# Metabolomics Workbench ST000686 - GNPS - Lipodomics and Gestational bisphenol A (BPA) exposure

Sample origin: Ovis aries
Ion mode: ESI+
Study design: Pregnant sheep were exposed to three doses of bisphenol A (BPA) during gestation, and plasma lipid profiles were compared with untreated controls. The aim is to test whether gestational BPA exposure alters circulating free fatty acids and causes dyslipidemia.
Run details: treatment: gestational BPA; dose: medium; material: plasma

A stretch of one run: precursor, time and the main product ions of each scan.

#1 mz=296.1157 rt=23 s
[96.9215, 19]
[98.9192, 16]
[104.1057, 9]
[112.8954, 14]
[114.8930, 100]
[116.8914, 85]
[136.9384, 6]
[137.9435, 6]
[138.9366, 13]
[149.0230, 14]
[180.0972, 8]
[214.8345, 6]
[236.0430, 5]
[236.8816, 18]
[236.9936, 16]
[237.8788, 7]
[238.0451, 7]
[238.8804, 19]

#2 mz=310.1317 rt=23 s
[96.9219, 7]
[112.8955, 100]
[114.8928, 86]
[136.9389, 26]
[138.9381, 7]
[147.0003, 3]
[170.8521, 8]
[210.8717, 10]
[212.8395, 2]
[212.8692, 23]
[212.9721, 2]
[228.8134, 8]
[234.9151, 10]
[236.0383, 2]
[236.8829, 6]
[236.9141, 4]
[252.8564, 13]
[292.1265, 2]

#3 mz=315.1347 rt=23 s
[112.8949, 42]
[114.8933, 100]
[116.8901, 32]
[135.0029, 15]
[136.9408, 12]
[150.9753, 95]
[151.9514, 12]
[166.9524, 7]
[175.0327, 7]
[227.1186, 22]
[232.8053, 18]
[232.9633, 8]
[233.0547, 30]
[233.0753, 18]
[254.8559, 11]
[255.1153, 19]
[269.1343, 20]
[274.9289, 52]

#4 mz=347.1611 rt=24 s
[112.8957, 16]
[114.8927, 26]
[116.8903, 7]
[136.9386, 26]
[151.9527, 8]
[166.9498, 100]
[182.9638, 8]
[218.9417, 7]
[248.7813, 9]
[248.9537, 7]
[249.0312, 23]
[264.9259, 14]
[265.0247, 11]
[265.1414, 6]
[270.8286, 14]
[272.8254, 6]
[315.1341, 6]
[347.1566, 25]

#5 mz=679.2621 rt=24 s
[136.9395, 92]
[218.9424, 73]
[220.9406, 57]
[234.9169, 52]
[236.9136, 43]
[292.8754, 48]
[300.9455, 44]
[316.9196, 100]
[317.9235, 47]
[318.9180, 100]
[319.9177, 68]
[482.9251, 98]
[498.8974, 71]
[499.9036, 66]
[578.9025, 47]
[580.9042, 98]
[581.7418, 50]
[581.9055, 63]

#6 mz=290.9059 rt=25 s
[94.9312, 2]
[96.9260, 29]
[109.9151, 4]
[111.9139, 5]
[114.8927, 3]
[116.8904, 3]
[136.9395, 3]
[192.9038, 1]
[192.9663, 4]
[192.9842, 3]
[193.0033, 2]
[193.0161, 3]
[193.9982, 6]
[208.9620, 10]
[208.9998, 4]
[209.0206, 6]
[246.9098, 6]
[290.9037, 100]

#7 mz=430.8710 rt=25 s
[136.9400, 96]
[234.1665, 1]
[234.9170, 100]
[332.8939, 65]
[430.8690, 5]

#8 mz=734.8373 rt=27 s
[112.8953, 13]
[136.9391, 17]
[218.9418, 22]
[234.9160, 14]
[276.9007, 28]
[292.8745, 94]
[300.9471, 22]
[316.9196, 33]
[332.8905, 11]
[456.8792, 57]
[472.8540, 28]
[480.9225, 13]
[538.8836, 30]
[554.8581, 49]
[570.8300, 25]
[578.9016, 13]
[636.8630, 41]
[734.8365, 100]

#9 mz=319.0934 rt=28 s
[94.9293, 6]
[136.9398, 57]
[137.9433, 2]
[138.9380, 100]
[160.9005, 2]
[176.8731, 2]
[176.9317, 2]
[189.1640, 1]
[218.9428, 22]
[220.9409, 44]
[221.9471, 1]
[234.9184, 2]
[236.9159, 24]
[237.9169, 1]
[274.9094, 6]
[301.2158, 1]
[319.0961, 36]

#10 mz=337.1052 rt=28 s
[94.9317, 3]
[121.1018, 2]
[136.9399, 15]
[136.9755, 2]
[138.9381, 50]
[139.9406, 3]
[140.9364, 10]
[172.9076, 2]
[176.8747, 8]
[178.8732, 6]
[192.9111, 2]
[236.9146, 25]
[238.9131, 25]
[276.8932, 3]
[277.2162, 6]
[292.8822, 6]
[295.2208, 3]
[337.1049, 100]

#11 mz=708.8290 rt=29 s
[136.9395, 25]
[218.9411, 15]
[234.9166, 47]
[316.9213, 38]
[332.8945, 62]
[413.1510, 24]
[414.8971, 53]
[415.1505, 26]
[431.1187, 16]
[453.1702, 29]
[512.8732, 100]
[513.1202, 16]
[528.8495, 18]
[529.0773, 21]
[610.7646, 20]
[610.8540, 94]
[611.0942, 21]
[708.8297, 37]

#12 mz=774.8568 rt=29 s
[136.9394, 16]
[176.8738, 26]
[218.9422, 28]
[234.9147, 27]
[300.9443, 25]
[316.9195, 80]
[332.8927, 21]
[398.9217, 29]
[480.9262, 34]
[496.8990, 61]
[578.8997, 62]
[594.8784, 62]
[610.8547, 14]
[676.8782, 50]
[677.0350, 28]
[714.7779, 19]
[715.0510, 16]
[774.8545, 100]

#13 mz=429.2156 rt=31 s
[119.0858, 5]
[133.0644, 3]
[166.9495, 1]
[270.8758, 1]
[279.1253, 1]
[327.1500, 3]
[331.1677, 1]
[341.1662, 3]
[347.1183, 1]
[347.1396, 2]
[347.1622, 2]
[368.8517, 3]
[371.1064, 2]
[393.2760, 1]
[400.1779, 1]
[412.1756, 1]
[412.2979, 2]
[429.2168, 100]

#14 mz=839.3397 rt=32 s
[425.1350, 33]
[453.1667, 100]
[839.3389, 11]

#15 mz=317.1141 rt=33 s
[135.0801, 2]
[136.9397, 61]
[137.9438, 1]
[141.0723, 2]
[159.0813, 2]
[160.9021, 4]
[183.1220, 1]
[196.9229, 1]
[196.9522, 4]
[218.9434, 24]
[234.9170, 10]
[235.0495, 4]
[256.9637, 4]
[257.0118, 1]
[299.2006, 5]
[299.2512, 2]
[300.2237, 1]
[317.1146, 100]

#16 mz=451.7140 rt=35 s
[354.0733, 15]
[437.1884, 100]

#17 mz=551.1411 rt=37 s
[453.1659, 100]
[491.1269, 1]
[551.1350, 17]

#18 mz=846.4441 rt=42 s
[119.0854, 13]
[135.0800, 3]
[281.1374, 6]
[295.1167, 2]
[397.2002, 1]
[415.2112, 100]
[432.2379, 52]
[846.4431, 22]

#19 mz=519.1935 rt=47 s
[303.1188, 1]
[416.2153, 3]
[437.1920, 100]
[451.1645, 1]
[453.1627, 1]
[459.1753, 14]
[501.1444, 1]
[519.1938, 16]

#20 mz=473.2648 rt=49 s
[59.0625, 37]
[387.1920, 1]
[391.1623, 2]
[409.1741, 2]
[471.7460, 1]
[473.2650, 100]

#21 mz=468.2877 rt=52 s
[83.0862, 3]
[100.1125, 38]
[165.0291, 2]
[175.0143, 4]
[239.1482, 6]
[313.1200, 2]
[321.0267, 2]
[331.1303, 18]
[339.0363, 3]
[369.1809, 3]
[377.0909, 6]
[387.1935, 13]
[395.1011, 27]
[427.1417, 3]
[433.1533, 10]
[451.1634, 100]
[451.3649, 6]
[468.2870, 100]

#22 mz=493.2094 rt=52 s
[88.1126, 2]
[135.0204, 2]
[147.0226, 2]
[165.0311, 4]
[175.0155, 7]
[275.0670, 5]
[321.0304, 3]
[331.1309, 38]
[339.0401, 4]
[369.1850, 3]
[377.0926, 14]
[387.1932, 17]
[395.1029, 35]
[433.1551, 22]
[448.2132, 3]
[451.1646, 96]
[476.2999, 4]
[493.2133, 100]

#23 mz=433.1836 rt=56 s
[91.0549, 1]
[107.0861, 3]
[119.0856, 80]
[120.0888, 24]
[129.0551, 3]
[133.0646, 8]
[134.0677, 5]
[135.0804, 19]
[136.0839, 12]
[147.0641, 3]
[244.9972, 2]
[281.1377, 7]
[282.1411, 11]
[296.1272, 1]
[392.1662, 3]
[398.2011, 2]
[415.2129, 2]
[416.2149, 100]

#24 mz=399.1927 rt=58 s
[83.0488, 5]
[119.0848, 16]
[129.0700, 2]
[147.0789, 1]
[175.0146, 5]
[227.0469, 9]
[235.1477, 3]
[256.9635, 3]
[257.0579, 2]
[283.1091, 6]
[287.0672, 26]
[299.1610, 2]
[313.1185, 1]
[321.2080, 2]
[338.9667, 6]
[339.2222, 3]
[343.1307, 100]
[399.1938, 69]

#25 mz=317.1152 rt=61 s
[109.1013, 5]
[133.0619, 3]
[164.1535, 3]
[183.1307, 3]
[196.9462, 3]
[214.9551, 4]
[246.2264, 8]
[253.1969, 5]
[254.2527, 5]
[256.9622, 36]
[264.2411, 7]
[268.1960, 6]
[281.2469, 3]
[282.2134, 2]
[282.2508, 57]
[300.2204, 2]
[300.2594, 39]
[317.1140, 100]

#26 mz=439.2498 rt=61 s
[88.1200, 1]
[91.0587, 1]
[111.0457, 2]
[119.0848, 100]
[133.0632, 11]
[133.0839, 1]
[133.1043, 2]
[135.0793, 4]
[145.0985, 1]
[261.1127, 42]
[263.1321, 6]
[305.1758, 8]
[319.1507, 3]
[356.2193, 2]
[407.2780, 7]
[421.3167, 11]
[439.2453, 85]

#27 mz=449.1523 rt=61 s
[59.0644, 6]
[83.0482, 3]
[133.0645, 9]
[147.1175, 6]
[175.0140, 2]
[260.9959, 5]
[315.0990, 15]
[337.0234, 53]
[351.1089, 5]
[389.2458, 4]
[391.1599, 7]
[393.0850, 100]
[393.1194, 7]
[449.1481, 88]

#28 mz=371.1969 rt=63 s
[59.0624, 45]
[119.0871, 5]
[129.0533, 8]
[129.0643, 3]
[133.0643, 10]
[145.0999, 9]
[157.1005, 4]
[175.0148, 29]
[185.1338, 3]
[221.1537, 3]
[231.0776, 7]
[241.1828, 3]
[251.1332, 3]
[259.0725, 8]
[268.2647, 22]
[311.1901, 3]
[315.1362, 68]
[371.1992, 100]

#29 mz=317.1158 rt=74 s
[91.0533, 1]
[98.9732, 3]
[123.1162, 2]
[125.0938, 1]
[196.9179, 1]
[246.2299, 4]
[256.2657, 3]
[256.9372, 1]
[256.9640, 25]
[257.1952, 3]
[261.1782, 3]
[264.2405, 4]
[274.9748, 9]
[282.2502, 3]
[282.2637, 2]
[298.8949, 1]
[300.2665, 4]
[317.1152, 100]

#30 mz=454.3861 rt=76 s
[89.0584, 6]
[104.1090, 8]
[133.0858, 15]
[227.1807, 7]
[255.2067, 6]
[269.2212, 7]
[271.2034, 4]
[271.2383, 4]
[283.1750, 45]
[355.2211, 7]
[365.3211, 93]
[383.3303, 100]
[401.3409, 20]
[404.3232, 4]
[419.3502, 8]
[436.3425, 4]
[437.1580, 10]
[437.3476, 21]

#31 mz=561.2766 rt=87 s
[86.0992, 4]
[104.1074, 18]
[105.1123, 6]
[119.0845, 4]
[165.0317, 13]
[335.1838, 4]
[339.0404, 9]
[395.1017, 27]
[451.1635, 100]
[501.2211, 16]
[502.2244, 69]
[544.2120, 5]
[544.3585, 4]
[559.4940, 7]

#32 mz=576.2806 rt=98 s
[104.1078, 4]
[133.0842, 3]
[146.9818, 3]
[229.0005, 7]
[313.2748, 2]
[415.2331, 2]
[435.1707, 14]
[459.2477, 42]
[477.2169, 10]
[517.2868, 8]
[518.3217, 100]
[576.2814, 87]

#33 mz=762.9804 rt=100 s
[104.1079, 7]
[240.0970, 1]
[459.2498, 1]
[478.3295, 4]
[485.7798, 2]
[496.3466, 2]
[510.3514, 1]
[515.3140, 10]
[515.8142, 3]
[760.5688, 1]
[762.9791, 100]

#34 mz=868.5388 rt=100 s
[104.1058, 1]
[437.2064, 7]
[459.2467, 13]
[502.3428, 1]
[518.3208, 60]
[519.3257, 2]
[534.2958, 1]
[540.2990, 2]
[556.2614, 1]
[592.3343, 1]
[862.5320, 1]
[868.5434, 100]

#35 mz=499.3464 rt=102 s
[60.0840, 1]
[104.1072, 4]
[105.1090, 2]
[106.1113, 1]
[125.0006, 1]
[184.0721, 10]
[185.0755, 7]
[186.0773, 9]
[187.0804, 3]
[250.9829, 1]
[259.1089, 1]
[316.2809, 1]
[393.1889, 1]
[439.1661, 1]
[457.1519, 9]
[481.3403, 6]
[496.3456, 1]
[499.3486, 100]

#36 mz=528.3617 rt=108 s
[86.0970, 1]
[104.1073, 8]
[131.0088, 1]
[161.0183, 2]
[184.0737, 1]
[185.0767, 1]
[321.2112, 1]
[339.2888, 5]
[345.2976, 2]
[425.2637, 4]
[457.2098, 1]
[469.2903, 40]
[478.3271, 2]
[487.1990, 2]
[498.7854, 2]
[504.3439, 3]
[526.6492, 1]
[528.3635, 100]

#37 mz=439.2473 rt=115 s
[133.0651, 2]
[135.0804, 2]
[161.1320, 1]
[207.0996, 2]
[263.1265, 1]
[318.1868, 1]
[319.1942, 100]
[337.2048, 18]
[379.2161, 12]
[379.2530, 4]
[439.2461, 17]

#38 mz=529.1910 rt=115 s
[104.1087, 9]
[135.0890, 4]
[240.1036, 4]
[328.2096, 4]
[329.2042, 10]
[330.2088, 5]
[340.2950, 8]
[409.1771, 11]
[425.2625, 4]
[426.2706, 8]
[469.2840, 16]
[470.2926, 66]
[473.1265, 72]
[486.6615, 5]
[488.2032, 14]
[489.2209, 6]
[499.7979, 5]
[529.1901, 100]

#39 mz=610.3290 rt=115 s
[104.1082, 1]
[266.9944, 1]
[440.2496, 1]
[447.2434, 6]
[447.2613, 2]
[470.2757, 1]
[485.2583, 1]
[522.3466, 1]
[523.3574, 4]
[550.3430, 3]
[551.2516, 14]
[551.2812, 1]
[562.2922, 1]
[610.3267, 100]

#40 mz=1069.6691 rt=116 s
[489.2372, 1]
[501.2387, 1]
[548.3105, 14]
[560.3104, 14]
[1069.6594, 100]

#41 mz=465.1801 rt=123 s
[83.0493, 2]
[113.0007, 5]
[117.0094, 4]
[133.0852, 2]
[147.0195, 5]
[159.0193, 1]
[165.0304, 3]
[195.0413, 11]
[213.0515, 27]
[229.0015, 1]
[259.0131, 46]
[283.1748, 7]
[405.1717, 2]
[409.1181, 5]
[447.1713, 2]
[448.2299, 2]
[448.2632, 1]
[465.1810, 100]

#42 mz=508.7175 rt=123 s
[88.1137, 22]
[104.1072, 24]
[124.9986, 5]
[147.1192, 7]
[159.0823, 7]
[184.0729, 22]
[223.0516, 57]
[241.0613, 8]
[279.1138, 9]
[321.0289, 8]
[327.2049, 14]
[335.1782, 9]
[389.1974, 27]
[393.0898, 10]
[397.0597, 23]
[449.1464, 9]
[451.2151, 10]
[453.1235, 100]

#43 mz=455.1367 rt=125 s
[89.0599, 1]
[133.0845, 4]
[133.0979, 1]
[177.1089, 3]
[212.2359, 1]
[228.1953, 2]
[340.2076, 18]
[348.7240, 12]
[395.2195, 3]
[395.2742, 4]
[455.1352, 100]

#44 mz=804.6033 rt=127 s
[89.0604, 1]
[104.1080, 1]
[133.0855, 3]
[177.1116, 2]
[221.1353, 1]
[265.1644, 1]
[353.2238, 1]
[492.2750, 1]
[547.3286, 1]
[548.3041, 1]
[591.3561, 16]
[787.5771, 1]
[801.9935, 1]
[802.0388, 1]
[804.6025, 100]

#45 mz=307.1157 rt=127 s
[65.0399, 4]
[83.0505, 12]
[85.0260, 6]
[107.0883, 4]
[111.0455, 12]
[119.0854, 4]
[123.1128, 17]
[127.0387, 9]
[133.0641, 96]
[135.0810, 7]
[139.0359, 5]
[151.0786, 6]
[153.1257, 6]
[173.0475, 5]
[191.1087, 5]
[191.1800, 4]
[247.2457, 12]
[307.1178, 100]

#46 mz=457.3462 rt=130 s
[295.1938, 34]
[296.1974, 67]
[313.2061, 14]
[314.2082, 22]
[331.2149, 2]
[332.2224, 2]
[337.1861, 2]
[337.2257, 3]
[355.2218, 5]
[356.2178, 8]
[356.2569, 7]
[374.2261, 5]
[397.1903, 4]
[397.2381, 6]
[397.2860, 2]
[399.2953, 4]
[443.3345, 12]
[457.3473, 100]

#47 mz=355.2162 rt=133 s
[295.1942, 100]
[313.2041, 31]
[331.2145, 3]
[355.2167, 6]

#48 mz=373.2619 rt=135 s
[85.1072, 3]
[129.0553, 3]
[149.1298, 7]
[162.1383, 14]
[207.2058, 4]
[264.2412, 9]
[283.2646, 10]
[284.2657, 49]
[295.1942, 100]
[313.2074, 30]
[314.9238, 5]
[315.1668, 15]
[331.2165, 15]
[332.2723, 5]
[338.3141, 16]
[355.2137, 8]
[355.2409, 5]
[356.2830, 16]

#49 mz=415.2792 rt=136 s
[119.0845, 3]
[295.1941, 100]
[313.2042, 30]
[331.2149, 3]
[355.2157, 10]
[355.2501, 4]
[373.2251, 2]
[415.2804, 17]

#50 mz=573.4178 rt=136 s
[184.0712, 1]
[217.0542, 1]
[256.9605, 1]
[261.0396, 1]
[453.1823, 31]
[471.1933, 13]
[489.2039, 1]
[513.1273, 1]
[513.1529, 1]
[513.2088, 2]
[513.2379, 3]
[531.1613, 1]
[532.1627, 1]
[553.2552, 6]
[573.4148, 100]

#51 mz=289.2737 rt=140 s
[105.0673, 5]
[107.0698, 30]
[121.0294, 9]
[131.0865, 4]
[149.0244, 100]
[189.1270, 7]
[191.1767, 14]

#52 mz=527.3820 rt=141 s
[104.1064, 1]
[105.1087, 1]
[105.1150, 1]
[119.0870, 2]
[124.9998, 2]
[184.0725, 32]
[185.0759, 9]
[186.0771, 13]
[187.0774, 3]
[328.2003, 1]
[341.3055, 2]
[342.3098, 1]
[407.2106, 1]
[450.2909, 2]
[457.1564, 1]
[509.3697, 5]
[510.4152, 1]
[527.3802, 100]

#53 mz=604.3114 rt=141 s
[86.0949, 1]
[104.1063, 2]
[146.9799, 4]
[321.2087, 15]
[321.2457, 1]
[322.2126, 15]
[339.2225, 4]
[340.2239, 3]
[341.3011, 5]
[487.2808, 38]
[546.3521, 100]
[548.3634, 1]
[604.3116, 96]

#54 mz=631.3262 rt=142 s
[100.1116, 4]
[104.1070, 2]
[119.0853, 7]
[133.0852, 3]
[146.9816, 3]
[263.1254, 6]
[327.2274, 100]
[341.3026, 2]
[397.1991, 3]
[398.2070, 4]
[417.2605, 9]
[418.2581, 8]
[487.2775, 31]
[531.2735, 2]
[532.2766, 14]
[546.3524, 93]
[549.3718, 2]
[631.3274, 49]

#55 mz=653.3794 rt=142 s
[327.2261, 3]
[371.2325, 2]
[533.2515, 1]
[546.3525, 1]
[593.3198, 2]
[635.3700, 71]
[653.3804, 100]

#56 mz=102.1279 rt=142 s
[57.0735, 2]
[58.0681, 4]
[59.8986, 2]
[60.0473, 100]
[60.0845, 27]
[61.0732, 4]
[72.0841, 2]
[74.0980, 2]
[102.1291, 88]

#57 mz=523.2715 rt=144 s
[59.0639, 12]
[86.0995, 5]
[104.1079, 8]
[125.0002, 2]
[184.0726, 47]
[185.0762, 15]
[327.2038, 7]
[385.2946, 3]
[403.2130, 100]
[421.2197, 5]
[463.1477, 5]
[463.2200, 15]
[463.2612, 8]
[463.3014, 4]
[481.2321, 5]
[505.3475, 5]
[506.3586, 18]
[523.2715, 52]

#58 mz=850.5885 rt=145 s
[104.1076, 1]
[465.2357, 17]
[487.2812, 16]
[546.3541, 68]
[568.3356, 8]
[850.5923, 100]

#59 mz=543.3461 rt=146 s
[104.1067, 11]
[162.9454, 2]
[184.0741, 1]
[240.0987, 3]
[341.3041, 5]
[447.2158, 1]
[447.2861, 1]
[459.2189, 4]
[471.3129, 1]
[477.2274, 2]
[503.2444, 1]
[504.8005, 2]
[506.2928, 3]
[506.3604, 12]
[507.3618, 3]
[513.8080, 6]
[514.3085, 3]
[543.3445, 100]

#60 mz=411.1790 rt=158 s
[119.0905, 2]
[133.0654, 42]
[179.0845, 3]
[194.1092, 3]
[197.1300, 5]
[209.1289, 2]
[215.0999, 2]
[277.1036, 2]
[305.0962, 3]
[307.1086, 4]
[309.2089, 8]
[310.2115, 17]
[327.2276, 7]
[328.2251, 3]
[333.1629, 3]
[351.2387, 2]
[351.3275, 2]
[411.1729, 100]

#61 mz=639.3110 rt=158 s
[337.0243, 3]
[338.0270, 3]
[339.0291, 2]
[393.0860, 2]
[394.0898, 4]
[395.0919, 3]
[470.1215, 2]
[471.1225, 3]
[525.1809, 1]
[526.1838, 8]
[527.1863, 18]
[581.2430, 1]
[582.2464, 16]
[583.2494, 63]
[637.2567, 1]
[639.3115, 100]

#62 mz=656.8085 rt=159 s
[337.0234, 3]
[393.0844, 3]
[394.0896, 2]
[525.1797, 9]
[526.1823, 5]
[527.1860, 7]
[528.1877, 6]
[581.2423, 41]
[582.2460, 11]
[583.2493, 22]
[584.2499, 35]
[637.3050, 100]
[638.3081, 25]
[639.3115, 26]
[640.3144, 88]
[648.2970, 3]
[654.3315, 11]
[656.8085, 18]

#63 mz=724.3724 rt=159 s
[88.0768, 12]
[88.1133, 16]
[581.2424, 1]
[637.3057, 2]
[722.0590, 1]
[724.3798, 100]

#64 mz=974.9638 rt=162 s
[525.1819, 2]
[581.2426, 14]
[582.2468, 3]
[637.3058, 100]
[638.3098, 20]
[639.3145, 2]
[654.3320, 16]
[655.3339, 4]
[659.2881, 77]
[660.2899, 16]
[966.4451, 3]
[966.9478, 3]
[974.9595, 56]

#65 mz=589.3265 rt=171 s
[59.0624, 37]
[119.0857, 1]
[531.2739, 1]
[589.3281, 100]

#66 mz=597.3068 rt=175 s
[59.0625, 13]
[403.2099, 1]
[455.1360, 10]
[473.1483, 1]
[511.2595, 1]
[537.1731, 1]
[537.2804, 3]
[539.4001, 1]
[595.3912, 1]
[597.3090, 100]

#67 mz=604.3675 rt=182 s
[74.0978, 25]
[88.1094, 1]
[88.1149, 1]
[119.0860, 2]
[175.1059, 1]
[386.1625, 1]
[427.3061, 1]
[481.2188, 2]
[484.2110, 1]
[487.2815, 3]
[526.8866, 2]
[531.2654, 11]
[544.2997, 2]
[546.3577, 7]
[563.2195, 3]
[569.3301, 1]
[587.3251, 15]
[604.3625, 100]

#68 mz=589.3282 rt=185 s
[59.0630, 31]
[309.2036, 13]
[329.1585, 2]
[337.2347, 3]
[426.3279, 3]
[435.1737, 1]
[441.3213, 2]
[449.1481, 1]
[530.3310, 5]
[531.3699, 1]
[571.4587, 1]
[571.4874, 1]
[587.4409, 2]
[589.3262, 100]

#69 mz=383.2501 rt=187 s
[301.1422, 3]
[323.2261, 100]
[341.2364, 32]
[359.2476, 3]
[383.2549, 20]

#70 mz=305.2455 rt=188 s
[57.0719, 1]
[305.2444, 100]

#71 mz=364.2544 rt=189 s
[57.0707, 1]
[149.0244, 2]
[151.0948, 1]
[254.2543, 3]
[255.2588, 5]
[271.2629, 1]
[273.2677, 2]
[315.2732, 1]
[322.1866, 2]
[323.2245, 100]
[327.2902, 2]
[328.2942, 3]
[329.2943, 25]
[341.2354, 31]
[346.3051, 2]
[347.3071, 25]
[359.2462, 4]
[364.2576, 8]

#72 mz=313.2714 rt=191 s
[69.0692, 3]
[71.0865, 2]
[91.0542, 57]
[95.0855, 2]
[121.1004, 2]
[149.0221, 100]
[149.1341, 1]
[150.0286, 2]
[205.0848, 17]
[239.0678, 3]
[245.2234, 2]
[253.2181, 5]
[253.2513, 7]
[260.9358, 2]
[271.2293, 3]
[271.2616, 13]
[281.2450, 8]
[313.2694, 54]

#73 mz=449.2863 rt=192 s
[59.0632, 1]
[104.9920, 11]
[137.0175, 3]
[315.2244, 4]
[315.2372, 1]
[367.2824, 100]
[389.2635, 25]
[407.2585, 1]
[407.2719, 1]
[449.2854, 26]

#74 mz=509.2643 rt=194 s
[59.0629, 2]
[104.1069, 3]
[164.9235, 2]
[181.0259, 3]
[185.1412, 3]
[209.1154, 2]
[211.0986, 6]
[225.1127, 4]
[367.2777, 10]
[380.1728, 3]
[389.2552, 30]
[407.2653, 12]
[407.3158, 5]
[449.2677, 6]
[449.2784, 11]
[449.3083, 3]
[492.2968, 6]
[509.2663, 100]
